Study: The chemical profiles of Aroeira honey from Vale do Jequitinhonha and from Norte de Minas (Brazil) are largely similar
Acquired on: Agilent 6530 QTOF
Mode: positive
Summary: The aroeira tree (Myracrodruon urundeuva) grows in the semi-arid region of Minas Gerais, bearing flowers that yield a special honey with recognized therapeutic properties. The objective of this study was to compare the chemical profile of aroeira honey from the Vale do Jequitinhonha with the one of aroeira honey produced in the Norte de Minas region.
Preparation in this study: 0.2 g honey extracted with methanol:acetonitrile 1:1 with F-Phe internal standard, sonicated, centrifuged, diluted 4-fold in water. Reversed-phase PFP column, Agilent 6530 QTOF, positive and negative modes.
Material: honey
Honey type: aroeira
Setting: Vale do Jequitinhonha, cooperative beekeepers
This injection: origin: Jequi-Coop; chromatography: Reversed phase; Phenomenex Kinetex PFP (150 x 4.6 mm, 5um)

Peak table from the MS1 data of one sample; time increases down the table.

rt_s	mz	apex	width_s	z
716	261.129	1.3e3	9	-
716	179.142	1.1e3	10	-
717	247.129	3.9e3	6	-
717	220.109	3.1e3	5	-
717	130.062	1.8e3	4	-
717	367.101	1.7e3	5	-
717	120.078	1.5e3	32	-
717	144.172	1.3e3	11	-
717	114.090	1.1e3	12	-
717	179.104	1.0e3	7	-
717	278.133	2.5e3	5	-
717	150.124	2.0e3	5	-
717	361.093	1.4e3	4	-
717	427.101	1.3e3	4	-
717	255.165	1.1e3	5	-
717	150.089	1.1e3	9	-
718	313.124	2.9e3	6	-
718	121.027	2.7e3	14	-
718	251.159	1.9e3	4	-
718	176.984	1.5e3	4	-
718	397.140	1.3e3	4	-
718	445.202	1.2e3	9	-
718	450.242	2.7e3	5	2
718	449.788	2.0e3	28	-
718	273.131	1.7e3	4	-
718	297.107	1.3e3	4	-
718	267.154	1.1e3	6	-
719	297.238	2.4e3	42	-
719	923.013	1.9e3	30	-
719	170.993	1.4e3	8	-
719	257.115	1.1e3	4	-
719	186.145	1.1e3	11	-
719	133.926	1.6e3	35	-
719	299.112	1.4e3	12	-
719	243.937	1.3e3	6	-
720	367.163	4.1e3	6	1
720	353.239	2.5e3	4	-
720	363.110	1.6e3	10	-
720	303.145	1.6e3	9	-
720	273.169	1.6e3	6	-
720	273.128	1.4e3	4	-
720	417.204	1.4e3	3	-
720	355.167	1.3e3	4	-
720	365.186	1.1e3	3	-
720	243.117	1.1e3	5	-
720	223.130	2.2e3	7	-
720	170.151	1.6e3	4	-
720	265.019	1.5e3	2	-
720	198.145	1.5e3	6	-
720	143.062	1.3e3	4	-
720	263.123	1.1e3	7	-
720	239.122	1.1e3	5	-
721	158.152	3.8e3	27	-
721	405.244	3.0e3	12	-
721	355.126	2.6e3	5	-
721	158.189	1.3e3	6	-
721	133.049	1.2e3	8	-
721	122.129	1.1e3	5	-
721	165.089	1.1e3	25	-
721	371.164	3.5e3	4	-
721	243.087	2.8e3	9	-
721	319.114	1.9e3	6	-
721	379.198	1.7e3	3	-
721	625.299	1.5e3	3	-
721	317.118	1.4e3	2	-
721	382.149	1.3e3	7	-
721	299.149	1.1e3	7	-
722	100.955	1.8e3	29	-
722	255.267	1.2e3	6	-
723	160.074	2.0e3	5	-
723	239.126	1.6e3	8	-
724	126.971	4.2e3	7	-
724	143.959	3.1e3	6	-
724	182.985	2.5e3	5	-
724	139.964	1.5e3	5	-
724	130.525	1.1e3	4	-
725	136.933	1.5e3	3	-
725	151.035	2.6e3	6	-
725	127.039	2.6e3	7	-
725	138.089	2.4e3	7	-
725	197.079	2.1e3	5	-
725	323.142	1.8e3	5	-
725	141.092	1.6e3	4	-
725	167.105	1.4e3	7	-
725	157.084	1.2e3	4	-
726	131.930	3.2e3	5	-
726	111.009	2.1e3	4	-
726	185.042	2.1e3	5	-
726	285.112	1.8e3	5	-
726	115.958	1.6e3	5	-
726	118.087	1.6e3	4	-
726	125.096	1.3e3	7	-
726	141.003	1.2e3	4	-
727	287.118	3.0e3	3	-
727	159.083	1.6e3	11	-
727	265.070	2.0e3	7	-
727	112.006	2.0e3	7	-
727	143.000	1.7e3	4	-
727	209.115	1.7e3	9	-
727	160.077	1.6e3	3	-
727	199.078	1.1e3	4	-
728	232.136	1.4e3	5	-
729	113.964	2.9e3	7	-
